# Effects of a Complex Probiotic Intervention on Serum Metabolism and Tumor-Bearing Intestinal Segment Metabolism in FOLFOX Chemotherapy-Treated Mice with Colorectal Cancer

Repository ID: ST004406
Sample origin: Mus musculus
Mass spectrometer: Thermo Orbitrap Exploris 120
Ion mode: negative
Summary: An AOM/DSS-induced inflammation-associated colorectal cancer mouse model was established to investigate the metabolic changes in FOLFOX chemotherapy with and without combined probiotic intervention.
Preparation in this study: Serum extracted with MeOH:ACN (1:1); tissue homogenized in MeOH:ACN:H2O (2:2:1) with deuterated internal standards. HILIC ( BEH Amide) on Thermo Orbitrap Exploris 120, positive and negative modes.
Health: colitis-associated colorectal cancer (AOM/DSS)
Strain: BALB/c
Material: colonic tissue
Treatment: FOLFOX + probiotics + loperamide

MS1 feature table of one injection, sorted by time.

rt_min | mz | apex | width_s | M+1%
2.03 | 231.035 | 2.8e5 | 7 | -
2.03 | 675.359 | 2.3e5 | 4 | 38
2.03 | 196.047 | 1.7e5 | 3 | -
2.03 | 307.042 | 1.6e5 | 3 | -
2.03 | 520.299 | 1.6e5 | 3 | -
2.03 | 249.987 | 1.6e5 | 7 | -
2.03 | 215.048 | 1.4e5 | 6 | -
2.04 | 352.049 | 1.2e6 | 10 | -
2.04 | 497.310 | 7.3e5 | 4 | 30
2.04 | 239.986 | 5.6e5 | 4 | -
2.04 | 109.040 | 5.3e5 | 8 | -
2.04 | 418.108 | 3.9e5 | 3 | -
2.04 | 470.274 | 3.4e5 | 9 | 30
2.04 | 303.093 | 3.1e5 | 10 | -
2.04 | 171.014 | 2.8e5 | 10 | -
2.04 | 347.035 | 2.7e5 | 3 | -
2.04 | 505.255 | 1.8e5 | 6 | -
2.04 | 341.004 | 1.5e5 | 7 | -
2.04 | 559.311 | 1.5e5 | 3 | -
2.04 | 219.174 | 1.5e5 | 9 | -
2.04 | 227.128 | 1.4e5 | 7 | -
2.05 | 156.990 | 1.3e6 | 7 | -
2.05 | 217.002 | 1.2e6 | 6 | 9
2.05 | 368.023 | 7.6e5 | 9 | -
2.05 | 349.075 | 5.5e5 | 8 | -
2.05 | 188.035 | 4.8e5 | 7 | -
2.05 | 131.071 | 4.0e5 | 3 | -
2.05 | 330.202 | 2.7e5 | 8 | -
2.05 | 325.031 | 2.4e5 | 9 | -
2.05 | 144.045 | 2.2e5 | 9 | -
2.05 | 98.028 | 2.1e5 | 9 | -
2.05 | 453.001 | 2.0e5 | 9 | -
2.05 | 370.230 | 1.8e5 | 7 | -
2.05 | 180.027 | 1.7e5 | 4 | -
2.05 | 489.282 | 1.7e5 | 7 | -
2.05 | 229.143 | 1.5e5 | 4 | -
2.05 | 203.022 | 1.5e5 | 7 | -
2.05 | 99.021 | 1.4e5 | 11 | -
2.05 | 289.054 | 1.4e5 | 6 | -
2.05 | 148.040 | 1.3e5 | 8 | -
2.06 | 185.042 | 6.0e5 | 2 | -
2.06 | 215.053 | 5.1e5 | 2 | -
2.06 | 316.015 | 3.9e5 | 3 | -
2.06 | 184.061 | 3.9e5 | 4 | -
2.06 | 511.326 | 2.7e5 | 2 | -
2.06 | 95.025 | 2.4e5 | 32 | -
2.06 | 279.134 | 2.4e5 | 3 | -
2.06 | 231.027 | 2.2e5 | 2 | -
2.06 | 98.020 | 1.8e5 | 15 | -
2.06 | 211.082 | 1.6e5 | 9 | -
2.06 | 160.061 | 1.4e5 | 3 | -
2.06 | 437.027 | 1.4e5 | 7 | -
2.07 | 215.072 | 1.2e6 | 3 | -
2.07 | 287.056 | 6.4e5 | 3 | -
2.07 | 598.370 | 4.0e5 | 3 | -
2.07 | 284.061 | 4.0e5 | 11 | -
2.07 | 147.066 | 3.4e5 | 3 | -
2.07 | 214.076 | 3.3e5 | 2 | -
2.07 | 245.083 | 1.8e5 | 5 | -
2.07 | 204.067 | 1.7e5 | 3 | -
2.07 | 256.019 | 1.6e5 | 20 | -
2.07 | 450.026 | 1.4e5 | 7 | -
2.07 | 286.060 | 1.4e5 | 3 | -
2.08 | 249.078 | 1.2e6 | 5 | 9
2.08 | 296.072 | 9.2e5 | 5 | 9
2.08 | 248.082 | 3.0e5 | 5 | -
2.08 | 211.946 | 1.5e5 | 17 | -
2.08 | 117.055 | 1.3e5 | 7 | -
2.10 | 286.176 | 4.4e5 | 3 | -
2.10 | 485.088 | 1.9e5 | 21 | -
2.10 | 197.066 | 1.8e5 | 3 | -
2.10 | 349.171 | 1.8e5 | 3 | -
2.10 | 257.175 | 1.4e5 | 7 | -
2.10 | 157.011 | 1.3e5 | 6 | -
2.11 | 454.287 | 2.9e5 | 5 | -
2.11 | 492.256 | 2.3e5 | 8 | 28
2.11 | 118.041 | 2.3e5 | 26 | -
2.11 | 350.181 | 1.8e5 | 4 | -
2.11 | 335.060 | 1.7e5 | 6 | -
2.11 | 508.230 | 1.6e5 | 7 | -
2.12 | 287.185 | 7.8e5 | 4 | 18
2.12 | 369.227 | 7.5e5 | 9 | -
2.12 | 255.159 | 5.5e5 | 5 | 17
2.12 | 247.042 | 2.4e5 | 4 | -
2.12 | 184.047 | 1.5e5 | 4 | -
2.13 | 265.118 | 6.0e5 | 5 | -
2.13 | 291.044 | 1.6e5 | 4 | -
2.14 | 209.948 | 1.1e6 | 17 | 13
2.14 | 496.303 | 4.1e5 | 3 | -
2.14 | 119.946 | 3.1e5 | 20 | -
2.14 | 339.013 | 2.6e5 | 3 | -
2.14 | 183.001 | 1.4e5 | 12 | -
2.15 | 162.939 | 6.1e5 | 24 | -
2.15 | 191.082 | 3.6e5 | 3 | -
2.15 | 225.926 | 2.5e5 | 18 | -
2.15 | 188.971 | 2.3e5 | 7 | -
2.15 | 172.994 | 1.6e5 | 7 | -
2.15 | 327.217 | 1.3e5 | 4 | -
2.16 | 189.033 | 2.6e5 | 3 | -
2.16 | 273.108 | 2.0e5 | 3 | -
2.16 | 336.103 | 1.5e5 | 3 | -
2.17 | 201.124 | 1.2e6 | 3 | 10
2.17 | 129.030 | 4.4e5 | 4 | -
2.17 | 187.009 | 3.4e5 | 9 | -
2.17 | 348.165 | 3.0e5 | 3 | -
2.17 | 363.151 | 2.4e5 | 3 | -
2.17 | 86.024 | 2.1e5 | 11 | -
2.17 | 300.155 | 1.7e5 | 3 | -
2.17 | 286.101 | 1.3e5 | 3 | -
2.19 | 285.170 | 8.7e5 | 4 | -
2.19 | 231.134 | 7.6e5 | 4 | 12
2.19 | 202.987 | 4.8e5 | 9 | -
2.19 | 288.082 | 4.7e5 | 3 | -
2.19 | 273.065 | 3.3e5 | 8 | -
2.19 | 336.061 | 3.3e5 | 7 | -
2.19 | 229.144 | 3.0e5 | 4 | -
2.19 | 105.001 | 2.5e5 | 3 | -
2.19 | 332.061 | 2.5e5 | 3 | -
2.19 | 235.108 | 1.9e5 | 3 | -
2.19 | 316.111 | 1.4e5 | 3 | -
2.19 | 157.086 | 1.4e5 | 5 | -
2.19 | 187.108 | 1.4e5 | 3 | -
2.20 | 127.001 | 7.2e5 | 18 | -
2.20 | 306.057 | 6.4e5 | 4 | 9
2.20 | 306.070 | 5.3e5 | 4 | -
2.20 | 305.073 | 4.0e5 | 4 | -
2.20 | 328.039 | 3.1e5 | 5 | -
2.20 | 322.044 | 2.9e5 | 5 | -
2.20 | 336.080 | 2.7e5 | 4 | -
2.20 | 142.975 | 2.2e5 | 17 | -
2.20 | 278.054 | 1.9e5 | 4 | -
2.20 | 464.177 | 1.3e5 | 3 | -
2.20 | 153.030 | 1.3e5 | 6 | -
2.20 | 344.013 | 1.3e5 | 4 | -
2.21 | 160.040 | 5.8e5 | 4 | -
2.21 | 302.098 | 3.6e5 | 4 | -
2.21 | 204.029 | 3.0e5 | 3 | -
2.21 | 330.166 | 2.5e5 | 6 | -
2.22 | 157.025 | 7.6e5 | 12 | 6
2.22 | 499.305 | 4.9e5 | 6 | 35
2.22 | 113.035 | 3.2e5 | 26 | -
2.22 | 393.161 | 2.5e5 | 5 | -
2.22 | 395.032 | 2.1e5 | 20 | -
2.22 | 488.090 | 2.1e5 | 10 | 20
2.22 | 316.187 | 1.5e5 | 5 | -
2.24 | 229.007 | 2.5e5 | 6 | -
2.24 | 255.046 | 1.6e5 | 25 | -
2.25 | 230.996 | 6.2e5 | 3 | -
2.27 | 240.035 | 1.5e5 | 36 | -
2.28 | 101.980 | 1.7e5 | 18 | -
2.28 | 557.329 | 1.7e5 | 3 | -
2.28 | 186.076 | 1.3e5 | 4 | -
2.29 | 261.124 | 5.7e5 | 3 | 13
2.29 | 249.090 | 1.8e5 | 6 | -
2.29 | 190.071 | 1.6e5 | 3 | -
2.30 | 143.991 | 4.7e5 | 18 | -
2.30 | 222.951 | 3.3e5 | 22 | -
2.30 | 206.974 | 2.7e5 | 25 | -
2.30 | 447.190 | 1.7e5 | 3 | -
2.30 | 180.027 | 1.6e5 | 12 | -
2.30 | 510.186 | 1.5e5 | 3 | -
2.31 | 260.077 | 6.0e5 | 8 | 12
2.32 | 572.297 | 1.7e5 | 3 | -
2.32 | 112.040 | 1.6e5 | 47 | -
2.33 | 568.266 | 6.2e5 | 3 | 28
2.33 | 351.139 | 6.0e5 | 3 | 13
2.33 | 319.113 | 3.2e5 | 5 | -
2.33 | 102.019 | 2.8e5 | 32 | -
2.33 | 215.027 | 2.6e5 | 3 | -
2.33 | 212.053 | 2.3e5 | 3 | -
2.33 | 288.039 | 1.6e5 | 3 | -
2.33 | 310.113 | 1.4e5 | 5 | -
2.35 | 119.034 | 1.2e6 | 5 | 4
2.35 | 220.082 | 1.2e6 | 5 | 9
2.35 | 280.103 | 7.9e5 | 4 | 10
2.35 | 544.266 | 4.7e5 | 3 | 23
2.35 | 231.134 | 4.6e5 | 4 | -
2.35 | 472.192 | 3.4e5 | 3 | -
2.35 | 336.080 | 2.9e5 | 5 | 15
2.35 | 333.105 | 2.0e5 | 3 | -
2.35 | 100.040 | 2.0e5 | 7 | -
2.35 | 143.071 | 1.3e5 | 3 | -
2.35 | 448.228 | 1.3e5 | 3 | -
2.36 | 643.287 | 2.4e5 | 3 | -
2.36 | 225.055 | 2.0e5 | 7 | -
2.36 | 117.055 | 1.9e5 | 4 | -
2.36 | 427.134 | 1.6e5 | 3 | -
2.36 | 347.142 | 1.4e5 | 3 | -
2.36 | 580.359 | 1.3e5 | 3 | -
2.37 | 222.097 | 1.0e6 | 3 | -
2.37 | 242.051 | 6.9e5 | 10 | 8
2.37 | 236.078 | 5.9e5 | 3 | -
2.37 | 621.301 | 5.7e5 | 4 | 30
2.37 | 578.344 | 4.1e5 | 3 | -
2.37 | 258.074 | 3.3e5 | 4 | -
2.37 | 162.055 | 3.2e5 | 4 | -
2.37 | 291.022 | 3.1e5 | 4 | -
2.37 | 288.048 | 2.7e5 | 4 | -
2.37 | 135.970 | 2.6e5 | 38 | -
2.37 | 704.264 | 2.3e5 | 4 | -
2.37 | 306.996 | 1.8e5 | 4 | -
2.37 | 701.290 | 1.8e5 | 3 | -
2.37 | 299.073 | 1.7e5 | 5 | -
2.37 | 215.032 | 1.6e5 | 11 | -
2.37 | 720.239 | 1.6e5 | 3 | -
2.37 | 172.957 | 1.4e5 | 35 | -
2.38 | 520.266 | 2.5e5 | 3 | -
2.38 | 495.271 | 1.9e5 | 3 | -
2.39 | 283.068 | 7.6e5 | 3 | -
2.39 | 597.302 | 4.1e5 | 3 | -
2.39 | 346.063 | 2.3e5 | 3 | -
2.39 | 552.329 | 1.4e5 | 3 | -
2.40 | 550.313 | 3.1e5 | 3 | -
2.40 | 229.032 | 3.0e5 | 4 | -
2.40 | 251.014 | 2.5e5 | 5 | -
2.41 | 595.287 | 6.3e5 | 3 | -
2.41 | 134.047 | 3.7e5 | 26 | -
2.42 | 522.282 | 1.5e6 | 3 | 28
2.42 | 546.279 | 7.7e5 | 3 | 26
2.42 | 609.276 | 6.4e5 | 3 | 29
2.42 | 183.015 | 5.6e5 | 8 | -
2.42 | 562.253 | 5.0e5 | 3 | -
2.42 | 625.248 | 4.2e5 | 3 | 30
2.42 | 518.227 | 2.4e5 | 3 | -
2.42 | 647.231 | 2.2e5 | 3 | -
2.42 | 631.257 | 2.1e5 | 3 | -
2.42 | 606.288 | 1.7e5 | 3 | -
2.42 | 581.222 | 1.4e5 | 3 | -
2.44 | 203.999 | 3.8e5 | 15 | -
2.44 | 283.028 | 3.5e5 | 13 | 18
2.44 | 299.005 | 3.4e5 | 12 | -
2.44 | 510.282 | 2.0e5 | 2 | -
2.44 | 236.991 | 1.9e5 | 14 | -
2.44 | 381.006 | 1.6e5 | 11 | -
2.44 | 359.013 | 1.4e5 | 7 | 32
2.44 | 301.979 | 1.4e5 | 13 | -
2.45 | 215.082 | 7.4e5 | 3 | 14
2.46 | 266.084 | 5.9e5 | 3 | -
2.46 | 201.087 | 5.2e5 | 5 | -
2.46 | 496.266 | 3.9e5 | 3 | -
2.46 | 681.321 | 3.7e5 | 3 | -
2.46 | 684.295 | 3.2e5 | 3 | -
2.46 | 263.110 | 2.9e5 | 3 | -
2.46 | 173.092 | 1.8e5 | 4 | -
2.46 | 264.083 | 1.6e5 | 4 | -
2.46 | 158.988 | 1.4e5 | 32 | -
2.47 | 75.008 | 7.1e5 | 15 | -
2.47 | 215.103 | 1.4e5 | 3 | -
2.48 | 147.045 | 1.3e6 | 4 | 9
2.48 | 201.124 | 1.2e6 | 3 | -
2.48 | 306.082 | 1.1e6 | 3 | 23
2.48 | 262.048 | 9.5e5 | 3 | 11
2.48 | 322.060 | 8.1e5 | 3 | 16
2.48 | 249.048 | 6.9e5 | 3 | -
2.48 | 351.131 | 4.9e5 | 3 | -
2.48 | 286.002 | 4.5e5 | 6 | -
2.48 | 367.106 | 3.8e5 | 2 | -
2.48 | 411.139 | 3.7e5 | 3 | -
2.48 | 349.099 | 3.5e5 | 14 | -
2.48 | 309.057 | 3.2e5 | 4 | -
2.48 | 404.061 | 3.1e5 | 3 | -
2.48 | 390.212 | 3.0e5 | 5 | -
2.48 | 204.063 | 3.0e5 | 3 | -
2.48 | 281.113 | 2.8e5 | 3 | -
2.48 | 388.085 | 2.6e5 | 3 | 30
2.48 | 265.022 | 2.4e5 | 3 | -
2.48 | 427.117 | 2.2e5 | 3 | -
2.48 | 392.228 | 1.9e5 | 5 | -
2.48 | 243.098 | 1.9e5 | 15 | -
2.48 | 325.034 | 1.7e5 | 3 | -
2.48 | 328.077 | 1.7e5 | 3 | -
2.48 | 407.035 | 1.6e5 | 3 | -
2.49 | 345.079 | 1.5e6 | 3 | 11
2.49 | 364.086 | 8.9e5 | 3 | 14
2.49 | 367.060 | 7.0e5 | 3 | -
2.49 | 628.169 | 6.9e5 | 3 | -
2.49 | 380.060 | 6.2e5 | 3 | -
2.49 | 155.001 | 4.3e5 | 36 | -
2.49 | 383.034 | 3.8e5 | 3 | -
2.49 | 469.143 | 3.2e5 | 3 | -
2.49 | 462.063 | 2.0e5 | 3 | -
2.49 | 446.090 | 1.8e5 | 3 | -
2.49 | 146.045 | 1.4e5 | 5 | -
2.50 | 436.086 | 4.7e5 | 3 | -
2.51 | 204.029 | 9.2e5 | 7 | 9
2.51 | 213.124 | 6.0e5 | 3 | -
2.51 | 199.037 | 2.9e5 | 4 | -
2.51 | 317.147 | 2.4e5 | 3 | -
2.51 | 377.155 | 2.0e5 | 3 | -
2.51 | 277.216 | 1.8e5 | 67 | -
2.51 | 302.096 | 1.6e5 | 9 | -
2.51 | 124.983 | 1.5e5 | 6 | -
2.52 | 212.090 | 1.5e6 | 4 | 9
2.52 | 269.040 | 1.2e6 | 3 | -
2.52 | 159.056 | 1.1e6 | 8 | -
2.52 | 292.129 | 1.1e6 | 3 | 16
2.52 | 273.065 | 9.9e5 | 5 | -
2.52 | 293.175 | 9.8e5 | 14 | 18
2.52 | 226.082 | 8.2e5 | 6 | -
2.52 | 336.061 | 7.6e5 | 5 | -
2.52 | 305.055 | 7.3e5 | 7 | -
2.52 | 210.016 | 6.7e5 | 8 | -
2.52 | 228.063 | 6.2e5 | 4 | -
2.52 | 87.045 | 5.7e5 | 3 | -
2.52 | 237.972 | 5.0e5 | 6 | -
2.52 | 289.078 | 4.6e5 | 6 | -
2.52 | 368.050 | 4.5e5 | 6 | -
2.52 | 272.033 | 3.9e5 | 7 | -
2.52 | 321.050 | 3.7e5 | 5 | -
2.52 | 299.137 | 3.7e5 | 3 | -
2.52 | 343.171 | 3.5e5 | 3 | -
2.52 | 289.103 | 3.3e5 | 3 | -
2.52 | 195.044 | 3.2e5 | 3 | -
2.52 | 85.029 | 3.1e5 | 5 | -
2.52 | 261.054 | 3.1e5 | 6 | -
2.52 | 131.084 | 3.0e5 | 3 | -
2.52 | 359.148 | 3.0e5 | 3 | -
2.52 | 301.059 | 2.9e5 | 3 | -
2.52 | 167.020 | 2.8e5 | 14 | -
2.52 | 213.051 | 2.6e5 | 6 | -
2.52 | 177.990 | 2.5e5 | 11 | -
2.52 | 275.117 | 2.5e5 | 5 | -
2.52 | 286.182 | 2.5e5 | 3 | -
2.52 | 175.097 | 2.3e5 | 3 | -
2.52 | 215.064 | 2.1e5 | 4 | -
2.52 | 226.074 | 2.1e5 | 3 | -
2.52 | 333.121 | 2.0e5 | 3 | -
2.52 | 199.072 | 2.0e5 | 7 | -
2.52 | 319.088 | 2.0e5 | 6 | -
2.52 | 346.190 | 1.8e5 | 3 | -
2.52 | 256.093 | 1.8e5 | 7 | -
2.52 | 352.098 | 1.8e5 | 3 | -
2.52 | 491.090 | 1.8e5 | 4 | -
2.52 | 227.128 | 1.8e5 | 6 | -
2.52 | 155.046 | 1.7e5 | 11 | -
2.52 | 272.086 | 1.7e5 | 3 | -
2.52 | 266.041 | 1.7e5 | 7 | -
2.52 | 294.039 | 1.6e5 | 5 | -
2.52 | 280.114 | 1.6e5 | 3 | -
2.52 | 236.104 | 1.6e5 | 9 | -
2.52 | 429.061 | 1.5e5 | 5 | -
2.52 | 145.014 | 1.4e5 | 14 | -
2.52 | 150.015 | 1.4e5 | 13 | -
2.52 | 267.025 | 1.3e5 | 5 | -
2.52 | 345.021 | 1.3e5 | 3 | -
2.54 | 221.092 | 1.4e6 | 3 | -
2.54 | 256.235 | 9.3e5 | 51 | 9
2.54 | 318.112 | 7.0e5 | 3 | 23
2.54 | 150.022 | 4.7e5 | 3 | -
2.54 | 381.107 | 4.0e5 | 3 | 29
2.54 | 372.105 | 3.9e5 | 3 | -
2.54 | 374.084 | 3.6e5 | 4 | -
2.54 | 215.108 | 3.1e5 | 5 | -
2.54 | 288.059 | 2.8e5 | 4 | -
2.54 | 234.998 | 2.7e5 | 5 | -
2.54 | 207.077 | 2.5e5 | 4 | -
2.54 | 158.082 | 2.3e5 | 3 | -
2.54 | 291.094 | 2.1e5 | 5 | -
2.54 | 408.197 | 1.9e5 | 5 | -
2.54 | 231.082 | 1.8e5 | 3 | -
2.54 | 274.095 | 1.7e5 | 5 | -
2.54 | 170.079 | 1.7e5 | 3 | -
2.54 | 379.066 | 1.7e5 | 3 | -
2.54 | 190.050 | 1.6e5 | 3 | -
2.54 | 267.159 | 1.5e5 | 3 | -
2.54 | 328.980 | 1.5e5 | 3 | -
2.54 | 275.072 | 1.4e5 | 5 | -
2.54 | 417.098 | 1.4e5 | 6 | -
2.54 | 138.987 | 1.4e5 | 11 | -
2.54 | 304.033 | 1.4e5 | 3 | -
2.54 | 194.045 | 1.3e5 | 5 | -
2.55 | 322.076 | 1.3e6 | 3 | -
2.55 | 254.079 | 4.1e5 | 3 | -
2.55 | 321.080 | 3.7e5 | 3 | -
2.55 | 205.064 | 3.6e5 | 3 | -
2.55 | 219.080 | 3.0e5 | 3 | -
2.55 | 318.027 | 2.4e5 | 3 | -
2.55 | 385.071 | 2.2e5 | 3 | -
2.55 | 273.100 | 2.1e5 | 6 | -
2.55 | 364.122 | 1.5e5 | 3 | -
2.55 | 371.050 | 1.3e5 | 4 | -
2.56 | 303.080 | 5.8e5 | 3 | -
2.56 | 300.105 | 5.6e5 | 3 | -
2.56 | 319.053 | 2.7e5 | 3 | -
2.56 | 244.099 | 2.5e5 | 3 | -
2.56 | 316.079 | 2.0e5 | 3 | -
2.56 | 445.197 | 1.4e5 | 2 | -
2.56 | 361.222 | 1.3e5 | 9 | -
2.56 | 146.082 | 1.3e5 | 3 | -
2.57 | 392.118 | 2.9e5 | 3 | -
2.57 | 299.185 | 2.7e5 | 4 | -
2.57 | 410.129 | 2.4e5 | 3 | -
2.57 | 481.202 | 1.4e5 | 3 | -
2.58 | 438.208 | 5.2e5 | 4 | -
2.58 | 365.118 | 3.1e5 | 3 | -
2.58 | 285.093 | 2.9e5 | 3 | -
2.58 | 338.117 | 2.7e5 | 3 | -
2.58 | 398.165 | 2.6e5 | 3 | -
2.58 | 99.006 | 2.3e5 | 7 | -
2.58 | 428.177 | 2.3e5 | 3 | -
